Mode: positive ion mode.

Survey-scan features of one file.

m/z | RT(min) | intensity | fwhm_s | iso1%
142.994 | 14.36 | 2.3e1 | 4 | -
514.496 | 14.36 | 1.4e1 | 5 | -
443.342 | 14.37 | 6.9e1 | 10 | -
494.470 | 14.38 | 3.7e1 | 7 | -
546.511 | 14.38 | 2.1e1 | 5 | -
284.913 | 14.38 | 1.7e1 | 5 | -
466.267 | 14.38 | 8.7e1 | 4 | -
1022.467 | 14.38 | 1.4e1 | 4 | -
564.558 | 14.39 | 3.0e1 | 8 | -
622.629 | 14.39 | 2.0e1 | 4 | -
112.521 | 14.40 | 3.2e1 | 6 | -
672.643 | 14.40 | 1.9e1 | 5 | -
114.016 | 14.40 | 1.2e1 | 10 | -
139.994 | 14.41 | 9.8e1 | 11 | -
484.276 | 14.41 | 3.4e1 | 4 | -
580.592 | 14.41 | 3.0e1 | 5 | -
142.997 | 14.41 | 2.3e1 | 5 | -
182.972 | 14.42 | 9.4e1 | 4 | -
624.665 | 14.42 | 1.9e1 | 3 | -
577.536 | 14.42 | 1.4e1 | 7 | -
338.345 | 14.42 | 1.3e1 | 4 | -
110.023 | 14.43 | 2.3e1 | 9 | -
682.140 | 14.43 | 1.8e1 | 4 | -
599.530 | 14.43 | 9.1e0 | 4 | -
594.597 | 14.44 | 2.5e1 | 9 | -
612.575 | 14.44 | 1.0e1 | 5 | -
399.317 | 14.45 | 5.0e1 | 7 | -
536.546 | 14.45 | 2.0e1 | 4 | -
506.271 | 14.46 | 1.0e2 | 3 | -
540.208 | 14.46 | 5.7e1 | 3 | -
186.986 | 14.46 | 3.8e1 | 5 | -
538.545 | 14.46 | 2.9e1 | 5 | -
100.014 | 14.46 | 1.9e1 | 7 | -
100.511 | 14.47 | 6.4e1 | 10 | -
480.458 | 14.47 | 5.2e1 | 12 | -
113.966 | 14.47 | 2.3e1 | 8 | -
711.188 | 14.47 | 2.2e1 | 6 | -
565.561 | 14.47 | 1.4e1 | 4 | -
137.972 | 14.48 | 2.4e1 | 9 | -
988.525 | 14.48 | 1.6e1 | 5 | -
590.558 | 14.49 | 2.6e1 | 6 | -
125.976 | 14.49 | 1.9e1 | 5 | -
532.469 | 14.49 | 2.4e1 | 8 | -
1021.472 | 14.49 | 1.9e1 | 2 | -
537.504 | 14.49 | 1.4e1 | 5 | -
140.953 | 14.49 | 1.2e1 | 5 | -
482.470 | 14.51 | 4.4e1 | 4 | -
531.465 | 14.51 | 1.3e1 | 3 | -
576.545 | 14.52 | 3.2e1 | 9 | -
607.191 | 14.52 | 2.5e1 | 9 | -
623.621 | 14.52 | 1.8e1 | 4 | -
179.000 | 14.52 | 1.7e1 | 7 | -
549.528 | 14.52 | 1.5e1 | 3 | -
536.518 | 14.53 | 4.0e1 | 5 | -
540.193 | 14.53 | 4.0e1 | 4 | -
516.456 | 14.53 | 2.6e1 | 5 | -
101.008 | 14.53 | 1.2e1 | 3 | -
578.204 | 14.54 | 5.2e1 | 7 | -
507.481 | 14.54 | 2.2e1 | 6 | -
521.503 | 14.54 | 1.9e1 | 5 | -
644.618 | 14.54 | 1.5e1 | 7 | -
143.965 | 14.54 | 7.4e1 | 8 | -
620.626 | 14.54 | 2.5e1 | 5 | 57
539.533 | 14.55 | 1.3e1 | 7 | -
596.614 | 14.56 | 2.5e1 | 8 | -
184.993 | 14.57 | 1.0e2 | 12 | -
140.998 | 14.58 | 4.9e1 | 4 | -
186.987 | 14.58 | 4.4e1 | 6 | -
634.623 | 14.58 | 3.2e1 | 6 | -
182.969 | 14.59 | 9.8e1 | 13 | -
592.587 | 14.59 | 4.5e1 | 4 | -
661.650 | 14.59 | 1.8e1 | 5 | -
178.996 | 14.59 | 1.6e1 | 3 | -
609.606 | 14.59 | 1.5e1 | 4 | -
483.444 | 14.59 | 1.1e1 | 4 | -
137.965 | 14.60 | 1.9e1 | 3 | -
575.530 | 14.60 | 1.3e1 | 3 | -
506.263 | 14.61 | 6.2e1 | 4 | -
138.980 | 14.61 | 2.7e1 | 7 | -
589.431 | 14.61 | 2.1e1 | 5 | -
530.459 | 14.61 | 1.9e1 | 5 | -
637.625 | 14.61 | 1.2e1 | 5 | -
628.477 | 14.61 | 1.2e1 | 6 | -
447.254 | 14.62 | 8.4e1 | 6 | -
145.960 | 14.62 | 3.9e1 | 10 | -
594.599 | 14.62 | 3.2e1 | 6 | -
588.537 | 14.62 | 2.0e1 | 8 | -
565.551 | 14.62 | 1.8e1 | 5 | -
647.631 | 14.62 | 1.6e1 | 5 | -
522.497 | 14.64 | 4.4e1 | 3 | -
548.530 | 14.64 | 4.4e1 | 5 | -
576.564 | 14.64 | 4.1e1 | 6 | -
527.221 | 14.64 | 1.5e1 | 5 | -
528.468 | 14.64 | 1.2e1 | 6 | -
670.674 | 14.64 | 1.1e1 | 4 | -
284.923 | 14.65 | 2.8e1 | 3 | -
624.649 | 14.65 | 2.4e1 | 4 | -
270.103 | 14.65 | 2.1e1 | 4 | -
631.595 | 14.65 | 2.0e1 | 3 | -
551.546 | 14.65 | 1.9e1 | 4 | -
125.979 | 14.65 | 1.6e1 | 6 | -
223.999 | 14.65 | 8.5e1 | 6 | -
100.014 | 14.65 | 2.7e1 | 6 | -
580.595 | 14.66 | 4.1e1 | 5 | -
115.968 | 14.66 | 3.2e1 | 11 | -
600.606 | 14.66 | 1.3e1 | 3 | -
636.312 | 14.67 | 3.6e1 | 4 | -
593.601 | 14.67 | 1.9e1 | 7 | -
355.293 | 14.67 | 1.9e1 | 9 | -
599.509 | 14.67 | 1.4e1 | 5 | -
590.564 | 14.68 | 4.6e1 | 5 | -
312.267 | 14.68 | 3.8e1 | 5 | -
498.527 | 14.68 | 3.0e1 | 3 | -
819.282 | 14.68 | 1.4e1 | 4 | -
182.970 | 14.69 | 8.9e1 | 7 | -
552.558 | 14.69 | 4.9e1 | 5 | -
101.072 | 14.69 | 3.8e1 | 20 | -
646.624 | 14.69 | 3.0e1 | 4 | -
649.668 | 14.69 | 1.9e1 | 4 | -
505.464 | 14.69 | 1.4e1 | 6 | -
456.462 | 14.70 | 1.9e1 | 3 | -
604.583 | 14.71 | 3.5e1 | 4 | -
138.971 | 14.71 | 1.5e1 | 4 | -
491.433 | 14.71 | 9.8e0 | 4 | -
447.263 | 14.71 | 3.7e1 | 3 | -
183.967 | 14.71 | 2.2e1 | 5 | -
114.073 | 14.71 | 1.5e1 | 7 | -
154.979 | 14.72 | 2.3e1 | 4 | -
143.966 | 14.73 | 8.7e1 | 5 | -
493.474 | 14.73 | 2.0e1 | 5 | -
532.490 | 14.74 | 4.2e1 | 8 | -
141.001 | 14.75 | 6.2e1 | 13 | -
552.564 | 14.75 | 4.6e1 | 4 | -
603.548 | 14.75 | 1.9e1 | 5 | -
114.020 | 14.75 | 1.9e1 | 4 | -
592.579 | 14.76 | 5.8e1 | 8 | -
608.612 | 14.76 | 5.0e1 | 4 | -
568.581 | 14.76 | 3.6e1 | 7 | -
572.520 | 14.76 | 3.0e1 | 4 | -
147.943 | 14.76 | 1.2e1 | 4 | -
482.471 | 14.76 | 4.7e1 | 5 | -
538.539 | 14.76 | 4.7e1 | 7 | -
546.512 | 14.76 | 4.6e1 | 5 | -
624.645 | 14.76 | 3.0e1 | 5 | -
621.620 | 14.76 | 2.1e1 | 4 | -
927.251 | 14.76 | 9.1e0 | 4 | -
671.602 | 14.76 | 8.1e0 | 6 | -
243.890 | 14.77 | 6.3e1 | 2 | 22
571.495 | 14.77 | 1.4e1 | 3 | -
727.464 | 14.77 | 1.0e1 | 4 | -
567.559 | 14.78 | 2.9e1 | 4 | -
145.952 | 14.78 | 2.9e1 | 5 | -
625.638 | 14.78 | 2.0e1 | 3 | -
696.711 | 14.78 | 8.2e0 | 4 | -
179.993 | 14.78 | 8.1e0 | 4 | -
636.630 | 14.79 | 3.2e1 | 9 | -
101.011 | 14.79 | 1.7e1 | 5 | -
756.713 | 14.79 | 7.1e0 | 3 | -
598.528 | 14.80 | 1.7e1 | 3 | -
639.667 | 14.80 | 1.6e1 | 4 | -
524.532 | 14.81 | 5.2e1 | 7 | -
653.672 | 14.81 | 1.2e1 | 5 | -
223.996 | 14.82 | 8.0e1 | 12 | -
141.985 | 14.82 | 6.9e1 | 5 | -
354.334 | 14.82 | 3.5e1 | 6 | -
632.632 | 14.82 | 4.1e1 | 5 | -
577.562 | 14.82 | 2.7e1 | 6 | -
640.673 | 14.82 | 1.1e1 | 4 | -
112.519 | 14.83 | 4.9e1 | 22 | -
562.537 | 14.84 | 6.2e1 | 9 | -
564.547 | 14.84 | 5.9e1 | 9 | -
580.583 | 14.84 | 4.9e1 | 7 | -
579.550 | 14.84 | 2.0e1 | 4 | -
662.694 | 14.85 | 3.4e1 | 4 | -
630.597 | 14.85 | 2.9e1 | 3 | -
114.017 | 14.85 | 1.7e1 | 7 | -
125.975 | 14.85 | 1.0e1 | 4 | -
618.611 | 14.86 | 5.1e1 | 5 | -
624.624 | 14.86 | 3.2e1 | 4 | -
521.492 | 14.86 | 2.8e1 | 6 | -
510.515 | 14.87 | 6.7e1 | 5 | -
618.588 | 14.87 | 3.9e1 | 5 | -
138.978 | 14.87 | 2.2e1 | 5 | -
606.607 | 14.87 | 5.2e1 | 4 | -
494.481 | 14.88 | 6.3e1 | 5 | -
518.493 | 14.88 | 5.1e1 | 6 | -
101.071 | 14.88 | 4.4e1 | 7 | -
539.532 | 14.88 | 2.7e1 | 3 | -
533.486 | 14.88 | 2.3e1 | 6 | -
584.538 | 14.88 | 2.1e1 | 3 | -
616.586 | 14.89 | 3.8e1 | 4 | -
283.284 | 14.89 | 3.4e1 | 6 | -
551.545 | 14.89 | 3.3e1 | 9 | -
490.440 | 14.89 | 2.3e1 | 3 | -
313.913 | 14.89 | 1.7e1 | 5 | -
632.613 | 14.90 | 3.8e1 | 4 | -
621.634 | 14.90 | 3.1e1 | 4 | -
595.615 | 14.90 | 2.7e1 | 6 | -
605.582 | 14.90 | 2.4e1 | 5 | -
117.968 | 14.90 | 1.3e1 | 4 | -
399.318 | 14.90 | 1.3e1 | 5 | -
620.619 | 14.91 | 5.9e1 | 6 | -
478.445 | 14.91 | 3.1e1 | 5 | -
454.448 | 14.91 | 2.5e1 | 4 | -
520.495 | 14.92 | 6.9e1 | 8 | -
566.571 | 14.92 | 6.4e1 | 7 | -
660.642 | 14.92 | 3.5e1 | 7 | -
493.464 | 14.92 | 2.0e1 | 4 | -
158.965 | 14.92 | 1.5e1 | 5 | -
518.482 | 14.93 | 3.8e1 | 5 | -
543.559 | 14.93 | 1.3e1 | 4 | -
562.530 | 14.93 | 5.8e1 | 3 | -
486.497 | 14.93 | 1.7e1 | 5 | -
694.694 | 14.93 | 1.2e1 | 5 | -
506.469 | 14.94 | 6.6e1 | 10 | -
608.615 | 14.94 | 5.8e1 | 6 | -
526.534 | 14.94 | 5.5e1 | 5 | -
492.450 | 14.94 | 4.3e1 | 7 | -
142.992 | 14.95 | 3.9e1 | 5 | -
284.914 | 14.95 | 2.7e1 | 6 | -
146.984 | 14.95 | 2.5e1 | 8 | -
178.994 | 14.95 | 1.7e1 | 8 | -
101.967 | 14.95 | 1.2e1 | 6 | -
552.554 | 14.96 | 7.9e1 | 8 | -
590.577 | 14.96 | 5.2e1 | 6 | -
525.523 | 14.96 | 2.7e1 | 4 | -
482.477 | 14.97 | 7.0e1 | 10 | -
636.635 | 14.97 | 5.1e1 | 4 | -
115.967 | 14.97 | 4.6e1 | 3 | -
507.490 | 14.97 | 3.5e1 | 5 | -
541.548 | 14.97 | 3.2e1 | 7 | -
527.533 | 14.97 | 2.2e1 | 6 | -
496.487 | 14.98 | 7.7e1 | 8 | -
138.978 | 14.98 | 3.4e1 | 4 | -
639.613 | 14.98 | 1.3e1 | 4 | -
188.993 | 14.98 | 1.2e1 | 4 | -
100.011 | 14.98 | 5.1e1 | 5 | -
480.469 | 14.98 | 4.3e1 | 5 | -
137.969 | 14.98 | 2.9e1 | 3 | -
117.963 | 14.98 | 2.1e1 | 6 | -
642.593 | 14.99 | 4.6e1 | 5 | -
466.445 | 14.99 | 2.9e1 | 5 | -
665.749 | 14.99 | 9.1e0 | 4 | -
520.502 | 15.00 | 7.5e1 | 3 | -
377.325 | 15.00 | 5.2e1 | 3 | -
144.984 | 15.00 | 4.2e1 | 6 | -
619.584 | 15.00 | 2.5e1 | 3 | -
158.987 | 15.00 | 1.7e1 | 4 | -
733.733 | 15.00 | 1.1e1 | 5 | -
494.480 | 15.01 | 6.7e1 | 5 | -
589.554 | 15.01 | 2.9e1 | 9 | -
670.671 | 15.01 | 2.2e1 | 6 | -
566.578 | 15.02 | 7.1e1 | 6 | -
532.493 | 15.02 | 5.8e1 | 18 | -
114.017 | 15.02 | 3.3e1 | 6 | -
113.964 | 15.02 | 2.7e1 | 6 | -
452.414 | 15.02 | 2.6e1 | 5 | -
730.701 | 15.02 | 1.8e1 | 4 | -
927.245 | 15.02 | 1.5e1 | 4 | -
508.489 | 15.03 | 9.3e1 | 3 | -
538.529 | 15.03 | 7.7e1 | 7 | -
618.596 | 15.03 | 6.3e1 | 6 | -
558.516 | 15.03 | 4.4e1 | 6 | -
663.662 | 15.03 | 2.9e1 | 4 | -
610.615 | 15.04 | 6.4e1 | 5 | -
183.961 | 15.04 | 1.8e1 | 3 | -
113.518 | 15.04 | 1.4e1 | 6 | -
580.582 | 15.04 | 7.0e1 | 6 | -
282.282 | 15.04 | 5.3e1 | 4 | -
498.499 | 15.04 | 5.0e1 | 5 | -
714.703 | 15.04 | 1.9e1 | 5 | -
449.352 | 15.04 | 1.2e1 | 6 | -
592.594 | 15.05 | 7.4e1 | 8 | -
624.634 | 15.05 | 5.4e1 | 4 | -
556.468 | 15.05 | 1.2e1 | 3 | -
599.613 | 15.05 | 1.0e1 | 5 | -
628.606 | 15.06 | 3.7e1 | 4 | -
101.012 | 15.06 | 3.5e1 | 10 | -
241.896 | 15.06 | 2.1e1 | 3 | -
684.660 | 15.06 | 2.0e1 | 4 | -
243.893 | 15.07 | 7.4e1 | 10 | -
499.509 | 15.07 | 2.2e1 | 4 | -
103.960 | 15.07 | 1.6e1 | 6 | -
647.683 | 15.07 | 1.4e1 | 3 | -
147.944 | 15.07 | 1.2e1 | 4 | -
524.524 | 15.08 | 8.5e1 | 12 | -
620.620 | 15.08 | 6.6e1 | 4 | -
494.485 | 15.08 | 6.6e1 | 5 | -
101.510 | 15.08 | 5.2e1 | 27 | -
165.995 | 15.08 | 5.0e1 | 12 | -
683.633 | 15.08 | 1.9e1 | 3 | -
144.985 | 15.09 | 5.4e1 | 5 | -
492.464 | 15.09 | 4.9e1 | 5 | -
509.484 | 15.09 | 4.2e1 | 5 | -
167.996 | 15.09 | 2.5e1 | 7 | -
534.506 | 15.09 | 9.3e1 | 5 | -
608.612 | 15.09 | 6.9e1 | 4 | -
101.075 | 15.09 | 5.6e1 | 7 | -
553.558 | 15.10 | 4.4e1 | 4 | -
654.618 | 15.10 | 3.1e1 | 3 | -
185.998 | 15.10 | 1.7e1 | 8 | -
244.902 | 15.10 | 1.2e1 | 5 | -
520.493 | 15.11 | 7.9e1 | 8 | -
532.486 | 15.11 | 6.0e1 | 6 | -
482.471 | 15.11 | 5.8e1 | 5 | -
100.961 | 15.11 | 2.8e1 | 9 | -
291.277 | 15.11 | 2.8e1 | 5 | -
117.966 | 15.11 | 2.8e1 | 3 | -
545.465 | 15.11 | 2.4e1 | 3 | -
154.976 | 15.11 | 2.3e1 | 3 | -
113.512 | 15.11 | 1.7e1 | 4 | -
438.409 | 15.11 | 1.5e1 | 4 | -
223.993 | 15.13 | 1.1e2 | 14 | -
678.700 | 15.13 | 2.7e1 | 8 | -
302.918 | 15.13 | 2.2e1 | 4 | -
546.511 | 15.14 | 6.9e1 | 17 | -
506.482 | 15.14 | 6.2e1 | 15 | -
110.020 | 15.14 | 4.9e1 | 15 | -
688.669 | 15.14 | 3.3e1 | 6 | -
565.571 | 15.15 | 6.1e1 | 3 | -
563.552 | 15.15 | 4.7e1 | 6 | -
137.970 | 15.15 | 2.9e1 | 8 | -
501.398 | 15.15 | 2.7e1 | 3 | -
115.969 | 15.15 | 7.7e1 | 32 | -
243.892 | 15.15 | 6.9e1 | 5 | -
478.437 | 15.15 | 3.1e1 | 10 | -
286.915 | 15.15 | 2.0e1 | 4 | -
144.989 | 15.16 | 7.2e1 | 5 | -
592.596 | 15.17 | 8.9e1 | 4 | 48
508.498 | 15.17 | 8.8e1 | 8 | -
551.554 | 15.17 | 4.8e1 | 3 | -
579.585 | 15.17 | 4.2e1 | 6 | -
101.013 | 15.17 | 3.9e1 | 3 | -
661.655 | 15.17 | 3.4e1 | 3 | -
113.967 | 15.17 | 3.0e1 | 10 | -
653.636 | 15.17 | 2.1e1 | 4 | -
506.471 | 15.18 | 5.7e1 | 5 | -
188.986 | 15.18 | 1.6e1 | 7 | -
510.495 | 15.19 | 9.8e1 | 4 | -
568.582 | 15.19 | 7.6e1 | 11 | -
581.594 | 15.19 | 6.8e1 | 3 | -
588.558 | 15.19 | 6.3e1 | 3 | -
492.465 | 15.19 | 4.7e1 | 6 | -
628.601 | 15.19 | 3.8e1 | 4 | -
666.686 | 15.19 | 3.7e1 | 4 | -
413.325 | 15.19 | 3.2e1 | 4 | -
574.539 | 15.20 | 7.0e1 | 9 | -
494.474 | 15.20 | 6.6e1 | 6 | -
510.508 | 15.20 | 1.0e2 | 7 | -
576.556 | 15.20 | 1.0e2 | 12 | -
596.623 | 15.20 | 6.5e1 | 8 | -
674.654 | 15.20 | 4.1e1 | 6 | -
566.575 | 15.21 | 9.0e1 | 8 | -
554.568 | 15.21 | 8.7e1 | 4 | -
186.987 | 15.21 | 8.3e1 | 31 | -
617.593 | 15.21 | 3.9e1 | 7 | -
512.522 | 15.22 | 7.4e1 | 4 | -
565.563 | 15.22 | 6.4e1 | 3 | -
498.518 | 15.22 | 6.2e1 | 5 | -
539.533 | 15.22 | 4.8e1 | 4 | -
114.019 | 15.22 | 3.8e1 | 19 | -
142.995 | 15.23 | 5.6e1 | 16 | -
610.620 | 15.24 | 7.8e1 | 3 | -
100.014 | 15.24 | 7.1e1 | 23 | -
482.485 | 15.24 | 6.3e1 | 4 | -
102.095 | 15.24 | 1.3e1 | 11 | -
522.508 | 15.25 | 1.1e2 | 5 | -
144.991 | 15.25 | 6.9e1 | 4 | -
145.959 | 15.25 | 6.5e1 | 4 | -
572.530 | 15.25 | 5.0e1 | 8 | -
110.023 | 15.25 | 4.4e1 | 5 | -
273.139 | 15.25 | 3.9e1 | 4 | -
562.544 | 15.26 | 1.1e2 | 8 | 45
590.577 | 15.26 | 8.6e1 | 6 | -
660.653 | 15.26 | 6.1e1 | 3 | -
511.516 | 15.26 | 5.1e1 | 5 | -
688.683 | 15.26 | 4.5e1 | 4 | -
744.738 | 15.26 | 1.7e1 | 5 | -
223.995 | 15.26 | 1.0e2 | 13 | -
594.594 | 15.26 | 8.5e1 | 7 | -
582.597 | 15.26 | 7.1e1 | 8 | -
657.623 | 15.26 | 2.3e1 | 7 | -
530.456 | 15.26 | 2.0e1 | 4 | -
606.604 | 15.27 | 9.1e1 | 6 | -
345.249 | 15.27 | 7.1e1 | 6 | -
646.644 | 15.27 | 6.5e1 | 6 | -
549.529 | 15.27 | 6.0e1 | 6 | -
138.981 | 15.27 | 3.8e1 | 4 | -
534.511 | 15.28 | 1.0e2 | 5 | 44
630.599 | 15.28 | 5.7e1 | 5 | -
658.650 | 15.28 | 5.0e1 | 5 | -
470.479 | 15.28 | 3.9e1 | 5 | -
101.013 | 15.28 | 3.7e1 | 10 | -
178.996 | 15.28 | 2.3e1 | 4 | -
284.921 | 15.29 | 2.9e1 | 5 | -
505.259 | 15.29 | 2.5e1 | 3 | -
636.644 | 15.30 | 9.0e1 | 12 | -
577.561 | 15.30 | 5.1e1 | 7 | -
662.646 | 15.30 | 5.1e1 | 3 | -
521.496 | 15.30 | 4.1e1 | 11 | -
